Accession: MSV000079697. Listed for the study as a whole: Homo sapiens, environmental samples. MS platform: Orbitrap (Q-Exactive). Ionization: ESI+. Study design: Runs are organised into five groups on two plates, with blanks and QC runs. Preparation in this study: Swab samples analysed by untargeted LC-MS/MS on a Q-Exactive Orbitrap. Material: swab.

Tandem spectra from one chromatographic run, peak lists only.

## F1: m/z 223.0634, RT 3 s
Peak m/z     height
-------------------------
89.0611      25
91.0584      16
95.0503      23
95.0868      11
99.0453      19
105.0346     11
105.0710     9
107.0870     11
109.0661     19
109.1025     11
121.0661     9
123.0821     12
149.0253     65
177.0560     12
205.1240     11
207.0347     11
207.1407     9
223.0673     100

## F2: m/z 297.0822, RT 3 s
Peak m/z     height
-------------------------
81.0707      3
91.0581      24
95.0869      4
99.0456      3
101.0747     3
107.0508     3
114.9546     3
114.9625     3
133.0665     5
222.0843     3
225.0440     8
266.9984     22
268.0034     10
281.0561     31
282.0564     6
283.0297     100
284.0307     28
285.0309     9

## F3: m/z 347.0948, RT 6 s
Peak m/z     height
-------------------------
84.9494      3
112.9506     3
153.8561     3
207.8108     4
227.0253     16
228.0250     3
229.0019     47
230.0035     7
247.0162     13
261.8456     4
271.0270     30
272.0324     6
287.0580     100
288.0599     28
289.0601     6

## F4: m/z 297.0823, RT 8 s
Peak m/z     height
-------------------------
91.0580      25
114.9626     3
225.0466     9
265.0224     3
266.0273     2
266.9989     29
268.0006     11
269.0006     6
281.0561     24
282.0573     8
283.0297     100
284.0304     30
285.0301     14

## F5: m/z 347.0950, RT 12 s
Peak m/z     height
-------------------------
89.0608      4
227.0252     14
229.0013     38
230.0050     8
247.0147     7
262.0594     5
271.0268     28
272.0315     5
287.0580     100
288.0641     19
289.0609     7

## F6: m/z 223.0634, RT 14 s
Peak m/z     height
-------------------------
89.0610      12
93.0710      4
95.0869      9
99.0452      5
105.0349     9
105.0713     9
107.0866     5
109.0662     8
109.1023     4
123.0815     7
133.0874     4
149.0236     24
165.0925     9
205.1243     5
207.0352     10
207.1409     9
209.0142     7
223.0671     100

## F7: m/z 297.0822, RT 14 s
Peak m/z     height
-------------------------
91.0580      22
225.0431     12
229.0057     2
265.0209     4
266.9991     28
268.0033     9
281.0506     24
282.0563     6
283.0015     5
283.0298     100
284.0303     28
285.0288     13

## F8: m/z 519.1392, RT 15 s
Peak m/z     height
-------------------------
77.9173      3
91.0536      4
91.0588      23
149.0462     12
167.0578     44
225.0454     5
281.0525     10
283.0348     8
299.0611     100
300.0616     28
301.0631     7
344.9820     20
345.9802     5
359.0329     8
415.0417     4
475.0824     4

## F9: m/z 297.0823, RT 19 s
Peak m/z     height
-------------------------
91.0579      22
95.0868      2
225.0467     9
265.0224     3
266.9986     32
268.0047     9
281.0561     29
282.0513     11
283.0020     5
283.0298     100
284.0314     33
285.0287     13

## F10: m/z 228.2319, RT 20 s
Peak m/z     height
-------------------------
81.0709      26
83.0870      93
85.1025      25
89.0611      36
92.1159      23
93.0711      26
95.0503      21
95.0866      61
97.1022      33
99.0450      26
109.1028     100
116.1081     23
119.0870     21
123.1180     31
125.0969     23
134.0520     19
160.1197     19

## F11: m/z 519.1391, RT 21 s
Peak m/z     height
-------------------------
91.0579      29
136.9268     3
149.0466     15
167.0556     47
239.0983     5
251.7263     4
281.0548     13
283.0342     6
299.0614     100
300.0616     33
301.0645     4
344.9810     16
359.0320     7
378.0796     4
415.0391     5
428.4904     4
455.5459     4

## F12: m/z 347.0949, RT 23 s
Peak m/z     height
-------------------------
89.0603      3
227.0257     17
229.0012     41
230.0043     7
235.9946     4
247.0148     9
271.0272     39
272.0312     16
282.8121     4
287.0581     100
288.0594     34
289.0603     7

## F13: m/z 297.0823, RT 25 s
Peak m/z     height
-------------------------
83.0866      2
91.0579      22
225.0461     10
265.0211     5
266.9991     27
268.0030     8
268.9995     3
281.0508     24
282.0565     7
283.0298     100
284.0309     32
285.0338     10

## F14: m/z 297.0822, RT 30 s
Peak m/z     height
-------------------------
91.0579      23
225.0430     11
226.0474     3
265.0229     6
266.9983     31
268.0038     7
269.0000     2
281.0558     26
282.0555     9
283.0017     6
283.0298     100
284.0303     35
285.0292     15

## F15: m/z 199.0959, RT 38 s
Peak m/z     height
-------------------------
83.0497      32
93.0704      48
95.0496      100
97.0652      44
99.0445      65
109.0651     45
111.0808     37
121.0650     31
123.0443     37
135.0805     97
137.0597     67
139.0753     58
141.0548     32
153.0910     38
155.0702     78
163.0753     37
181.0857     44
199.0948     75

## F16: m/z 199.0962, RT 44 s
Peak m/z     height
-------------------------
93.0704      35
95.0496      46
97.0652      32
99.0445      100
109.0651     26
111.0807     35
113.0600     24
121.0650     27
135.0805     64
137.0599     17
139.0753     68
141.0545     18
153.0909     26
154.0882     56
155.0703     22
163.0753     39
181.0858     79
199.0946     90

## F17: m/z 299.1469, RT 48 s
Peak m/z     height
-------------------------
87.0446      18
89.0610      4
95.0507      5
95.0869      4
99.0453      4
109.0665     4
116.0722     4
131.0720     5
151.0391     7
167.0726     11
187.0305     4
205.0410     4
219.1229     8
241.1088     5
273.0677     4
281.1410     5
283.1677     7
299.1457     100

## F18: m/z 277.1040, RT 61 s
Peak m/z     height
-------------------------
85.0299      13
95.0502      11
97.0297      12
99.0451      9
111.0818     16
125.0979     12
149.0235     39
163.0986     12
167.0726     13
171.0854     20
179.1089     18
180.0935     13
217.0773     13
235.1731     14
241.1099     11
259.0894     7
259.1147     100
260.1186     8

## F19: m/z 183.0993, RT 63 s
Peak m/z     height
-------------------------
93.0704      3
95.0496      6
95.0860      4
97.0652      4
98.0605      3
99.0445      4
109.0651     3
111.0808     3
113.9639     8
121.0649     4
123.0442     4
123.0806     6
125.0598     15
131.9743     4
137.0961     3
139.0753     5
165.0902     6
183.0992     100

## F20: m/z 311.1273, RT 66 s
Peak m/z     height
-------------------------
84.9602      13
114.0915     10
188.0593     9
198.0435     14
206.0697     3
216.0542     100
217.0576     9
234.0647     22
235.0684     2
311.1300     3

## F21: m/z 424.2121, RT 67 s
Peak m/z     height
-------------------------
84.9612      6
188.0609     3
188.0736     2
198.0436     15
216.0257     3
216.0543     100
217.0579     9
234.0647     26
235.0718     2
311.0945     2
311.1276     48
312.1311     8
329.1388     5

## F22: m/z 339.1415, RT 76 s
Peak m/z     height
-------------------------
98.9768      5
158.9790     6
166.9817     6
181.0833     15
182.9795     6
189.0097     5
194.9797     17
196.9951     4
208.1110     4
215.0399     7
219.0209     5
223.0450     6
224.9910     5
251.0394     12
299.0602     11
321.0912     9
323.1534     4
339.1407     100

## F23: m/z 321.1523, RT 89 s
Peak m/z     height
-------------------------
85.0298      3
86.0615      3
87.0454      3
95.0507      3
99.0455      3
120.0825     2
141.0929     3
161.0210     4
185.0449     7
188.0591     3
203.0558     3
223.1361     3
241.1471     4
280.1755     6
303.1088     5
303.1412     100
304.1447     16
321.1523     52

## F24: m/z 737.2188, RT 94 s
Peak m/z     height
-------------------------
123.0457     7
139.0390     100
140.0423     8
151.0407     5
163.0412     7
179.0337     9
245.0479     5
259.0645     8
271.0645     6
283.0600     32
284.0676     5
287.0548     20
288.0636     5
299.0546     11
301.0705     22
421.0922     17
439.1022     12
591.1500     11

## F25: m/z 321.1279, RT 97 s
Peak m/z     height
-------------------------
99.0446      9
123.0821     7
141.0930     6
153.0926     5
165.0933     6
183.1046     8
207.0545     10
207.0918     10
233.0696     9
239.0621     6
243.0576     8
257.0739     13
275.0839     5
277.1003     8
280.1798     6
303.1411     100
304.1454     16
305.1419     6

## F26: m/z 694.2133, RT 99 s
Peak m/z     height
-------------------------
123.0457     6
139.0389     100
140.0441     7
163.0389     9
179.0338     8
245.0442     6
259.0598     9
271.0602     6
283.0597     28
284.0634     5
287.0549     22
299.0543     13
301.0704     20
421.0915     19
422.0951     6
439.1021     19
440.1037     6
591.1503     10

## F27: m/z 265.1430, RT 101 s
Peak m/z     height
-------------------------
93.0704      54
95.0506      61
99.0445      77
105.0703     66
109.0651     93
119.0859     61
121.0650     69
123.0807     54
135.0805     93
147.0807     61
159.1189     55
161.0960     59
165.0910     64
175.0754     100
175.1142     54
187.1118     68
203.1067     77
247.1326     69

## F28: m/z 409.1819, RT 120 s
Peak m/z     height
-------------------------
85.0298      1
86.0614      1
87.0454      1
136.0618     2
184.0733     2
260.1509     1
276.1490     1
278.1184     1
278.1323     1
278.1609     29
279.1638     3
368.2260     1
391.1935     5
392.2051     1
409.1824     100

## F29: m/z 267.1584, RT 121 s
Peak m/z     height
-------------------------
89.0602      45
95.0860      21
99.0445      45
101.0601     22
109.0651     27
123.0806     31
125.0599     21
133.0860     43
141.0909     22
149.0961     29
167.1066     31
189.1273     26
191.1066     36
207.1380     20
209.1171     100
231.1378     26
249.1485     60
267.1576     64

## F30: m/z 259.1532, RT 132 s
Peak m/z     height
-------------------------
95.0860      30
97.0652      71
99.0444      47
101.0601     26
111.0808     59
127.0754     38
139.0753     51
145.1012     25
159.1168     24
163.1116     35
177.1273     42
205.1223     82
207.1018     25
223.1328     100
225.1121     24
241.1433     44
242.1432     43
259.1514     53

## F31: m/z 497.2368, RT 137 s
Peak m/z     height
-------------------------
85.0297      2
97.0296      1
137.0597     28
153.0567     2
167.0726     1
181.0497     3
183.0832     1
184.0762     2
185.0809     6
186.0866     1
211.0753     2
267.1607     1
271.0961     16
280.1454     1
281.1476     1
456.2873     2
479.2469     2
497.2357     100

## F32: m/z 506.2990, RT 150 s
Peak m/z     height
-------------------------
77.0059      16
95.0163      50
121.0317     8
145.0679     20
147.0471     100
148.0487     9
165.0576     10
177.1637     10
181.0496     4
189.0941     10
191.0732     26
235.0989     6
237.0909     4
293.1158     5
311.0907     4
311.1273     14
329.1019     13
453.2518     5

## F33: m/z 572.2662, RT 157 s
Peak m/z     height
-------------------------
81.0341      2
137.0598     6
140.0467     2
155.0702     4
163.0753     5
167.0702     10
177.0910     24
178.0944     3
181.0495     100
182.0529     11
193.0859     19
194.0893     3
199.0600     8
221.1173     8
325.0914     6
343.1021     5
357.1691     2
375.1797     2

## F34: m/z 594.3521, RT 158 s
Peak m/z     height
-------------------------
77.0060      17
89.0603      5
95.0164      59
96.0154      3
117.0914     3
121.0318     10
145.0679     23
147.0472     100
148.0488     8
149.0432     2
165.0576     12
181.0495     3
189.0942     10
191.0733     29
192.0747     4
197.0807     5
235.0992     9
541.3055     2

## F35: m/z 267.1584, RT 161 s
Peak m/z     height
-------------------------
93.0703      18
99.0445      28
101.0601     24
107.0858     20
109.0651     16
111.0807     15
121.1013     24
123.0806     22
149.0961     32
167.1066     32
189.1273     20
191.1065     33
207.1379     16
209.1171     100
210.1205     17
231.1379     18
249.1483     38
267.1574     62

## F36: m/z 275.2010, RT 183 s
Peak m/z     height
-------------------------
81.0705      40
93.0703      48
95.0860      44
99.0445      49
107.0859     55
109.1015     64
119.0857     48
121.1014     43
123.0806     58
125.0962     44
133.1013     46
135.0806     61
135.1169     45
147.1169     52
149.0961     100
241.1471     45
259.1582     53
275.2051     59

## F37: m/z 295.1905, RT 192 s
Peak m/z     height
-------------------------
93.0704      68
95.0860      75
99.0445      95
107.0859     87
109.0651     97
111.0807     83
123.0806     70
125.0599     63
125.0962     100
127.0754     71
133.0650     68
133.1012     62
135.0822     65
149.0961     63
153.0910     86
167.1067     81
209.1171     94
277.1842     59

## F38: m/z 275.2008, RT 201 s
Peak m/z     height
-------------------------
93.0703      26
95.0860      42
99.0445      26
105.0701     23
107.0858     37
109.1015     33
111.0807     22
119.0858     32
121.1013     46
133.1013     29
135.0805     23
145.1030     24
147.1169     27
149.0961     23
151.0390     26
159.0653     39
189.1273     100
275.2049     52

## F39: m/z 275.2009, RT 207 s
Peak m/z     height
-------------------------
81.0705      37
93.0704      39
95.0860      55
99.0444      30
107.0859     46
109.0652     40
109.1015     33
119.0858     36
121.1014     41
125.0962     46
133.1014     35
135.0806     30
145.1012     29
147.1169     44
149.0963     37
149.1327     30
159.1169     29
189.1274     100

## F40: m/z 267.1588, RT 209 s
Peak m/z     height
-------------------------
81.0705      58
85.0654      61
93.0704      66
95.0860      69
97.0652      70
99.0445      100
107.0859     80
109.0652     60
121.1014     67
123.0807     69
133.1013     51
145.1012     54
181.1223     79
191.1069     61
209.1171     67
231.1380     55
249.1524     80
267.1623     85

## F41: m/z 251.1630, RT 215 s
Peak m/z     height
-------------------------
81.0705      7
85.0653      15
93.0703      32
95.0860      8
99.0445      11
105.0702     10
107.0859     12
109.0651     11
123.0806     19
125.0962     21
133.1012     28
147.1168     9
151.1117     21
157.1011     8
169.1222     13
175.1117     15
233.1531     12
251.1619     100

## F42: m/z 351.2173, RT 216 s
Peak m/z     height
-------------------------
81.0704      16
93.0704      20
95.0860      19
99.0445      32
101.0601     81
107.0859     24
109.0651     21
111.0808     16
121.1014     16
123.0806     19
125.0962     19
149.0960     20
165.0909     15
183.1015     29
209.1168     23
293.1741     26
333.2058     26
351.2145     100

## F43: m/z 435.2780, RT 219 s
Peak m/z     height
-------------------------
89.0602      3
95.0860      4
99.0445      4
107.0859     3
109.0653     3
109.1016     3
121.0649     3
123.0807     3
125.0962     4
149.0598     3
149.0959     3
167.0702     5
181.0495     3
209.0807     3
335.1830     6
377.2303     5
417.2661     3
435.2765     100

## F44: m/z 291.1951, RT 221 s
Peak m/z     height
-------------------------
81.0705      52
93.0704      52
95.0860      58
99.0445      63
107.0859     77
109.0652     60
119.0857     53
123.0807     62
125.0963     55
133.1013     58
135.0805     53
143.1067     55
147.1169     49
149.0962     64
163.1116     51
251.0469     100
273.1892     59
275.2048     50

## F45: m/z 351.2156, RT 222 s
Peak m/z     height
-------------------------
93.0704      22
95.0860      24
99.0445      64
101.0601     34
107.0859     33
109.0651     28
123.0807     22
125.0962     45
135.0805     21
149.0960     27
167.1067     22
183.1017     40
189.1275     23
209.1169     33
293.1744     28
315.1950     25
333.2055     45
351.2148     100

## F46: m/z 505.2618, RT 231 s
Peak m/z     height
-------------------------
89.0603      55
93.0703      47
95.0496      47
95.0860      56
97.1016      46
99.0445      73
107.0859     69
109.0650     55
109.1015     50
111.0807     47
123.0806     54
125.0962     100
133.0860     45
133.1029     45
137.0597     50
149.0960     47
227.1272     80
343.2148     46

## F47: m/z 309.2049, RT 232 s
Peak m/z     height
-------------------------
93.0703      56
95.0860      60
99.0444      100
99.0808      55
107.0858     81
109.0651     46
109.1014     44
119.0857     50
123.0806     70
125.0963     75
127.1118     47
133.1012     45
149.0961     46
151.1117     58
275.2048     50
291.2002     68
293.2153     44
293.2633     53

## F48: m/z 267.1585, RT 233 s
Peak m/z     height
-------------------------
81.0704      18
85.0654      16
93.0704      18
95.0860      20
99.0445      24
107.0859     21
109.0664     17
109.1015     16
121.1014     20
123.0806     21
125.0962     15
133.1012     15
149.0982     15
209.1173     29
231.1379     16
233.1537     14
249.1524     25
267.1568     100

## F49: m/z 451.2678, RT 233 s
Peak m/z     height
-------------------------
81.0704      5
93.0705      6
95.0497      6
95.0860      7
99.0445      10
107.0859     7
109.0652     7
109.1027     6
123.0807     8
125.0962     11
137.0599     8
149.0959     5
163.1121     5
165.0907     7
309.1668     7
419.2402     6
433.2583     10
451.2680     100

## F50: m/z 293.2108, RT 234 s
Peak m/z     height
-------------------------
81.0705      72
93.0703      80
95.0860      100
99.0445      86
105.0703     70
107.0859     98
109.1014     75
119.0857     61
121.1013     61
123.0806     78
125.0962     77
127.1119     69
133.1012     58
147.1168     57
149.0960     68
151.1116     69
275.2050     67
277.2205     56

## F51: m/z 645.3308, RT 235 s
Peak m/z     height
-------------------------
79.0558      10
81.0351      13
83.0507      10
85.0300      100
89.0613      11
95.0508      10
95.0872      8
97.0301      24
99.0458      14
107.0873     9
109.0302     9
109.0666     10
123.0824     9
125.0981     10
127.0409     47
133.0878     8
145.0518     82
163.0603     20

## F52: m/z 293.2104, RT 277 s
Peak m/z     height
-------------------------
81.0704      50
93.0704      51
95.0496      40
95.0860      54
105.0702     34
107.0495     33
107.0858     74
109.1015     39
119.0858     42
121.1014     47
123.0806     34
125.0962     47
133.1012     43
137.0961     33
147.1168     36
149.0961     60
151.1117     57
275.2003     100

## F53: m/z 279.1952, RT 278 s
Peak m/z     height
-------------------------
81.0704      79
93.0703      65
95.0860      100
99.0808      40
105.0702     34
107.0859     57
109.0650     47
109.1015     65
111.1171     55
121.1013     66
125.0598     85
127.1118     39
135.1169     50
149.0232     45
149.1324     34
165.0933     34
183.1016     36
261.1890     36

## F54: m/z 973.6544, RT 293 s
Peak m/z     height
-------------------------
268.2632     100
269.2664     19
371.3264     12
372.3296     3

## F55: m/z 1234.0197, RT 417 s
Peak m/z     height
-------------------------
615.4955     61
616.4983     26
641.3606     3
641.4124     3
641.5111     100
642.5145     38
643.5267     4

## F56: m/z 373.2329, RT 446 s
Peak m/z     height
-------------------------
89.0610      5
90.9771      73
91.0555      11
112.1015     3
186.1693     3
282.2813     5
327.2271     100
328.2298     24
373.2358     31

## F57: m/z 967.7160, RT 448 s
Peak m/z     height
-------------------------
79.0555      9
81.0710      11
87.0455      29
89.0611      67
95.0164      72
133.0857     43
145.0695     20
147.0471     100
177.1142     22
189.0959     10
191.0755     20
225.0452     11
299.0659     12
335.2231     12
725.5106     26
726.4988     14
879.6418     34
880.6431     22

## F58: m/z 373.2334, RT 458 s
Peak m/z     height
-------------------------
81.9585      3
89.0607      4
90.9772      67
95.0870      3
116.8799     3
233.1493     3
327.2272     100
328.2308     23
373.2388     26

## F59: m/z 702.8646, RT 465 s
Peak m/z     height
-------------------------
90.9771      41
158.9640     52
226.9514     100
227.9548     4
294.9387     7
362.9260     20
430.9135     5

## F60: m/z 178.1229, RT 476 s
Peak m/z     height
-------------------------
84.9613      4
91.0558      14
102.9499     7
113.9654     18
116.9737     9
119.0510     50
120.0543     5
126.9740     5
131.9744     11
132.9606     8
137.9662     5
140.9516     5
141.9610     7
147.0460     8
155.9770     48
156.9725     7
172.9528     12
178.1255     100

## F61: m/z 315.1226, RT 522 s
Peak m/z     height
-------------------------
102.0928     5
105.0350     20
149.0597     100
150.0631     10

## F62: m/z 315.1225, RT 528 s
Peak m/z     height
-------------------------
102.0926     3
105.0350     17
149.0598     100
150.0631     10

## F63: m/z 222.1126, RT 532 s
Peak m/z     height
-------------------------
89.0611      17
91.0557      15
113.9650     14
119.0494     39
132.9596     6
135.0452     10
137.9651     9
141.9605     15
149.0236     23
155.9746     56
156.9827     19
159.9713     15
163.0412     23
165.0568     11
177.9565     42
178.1225     42
200.9722     58
222.1159     100
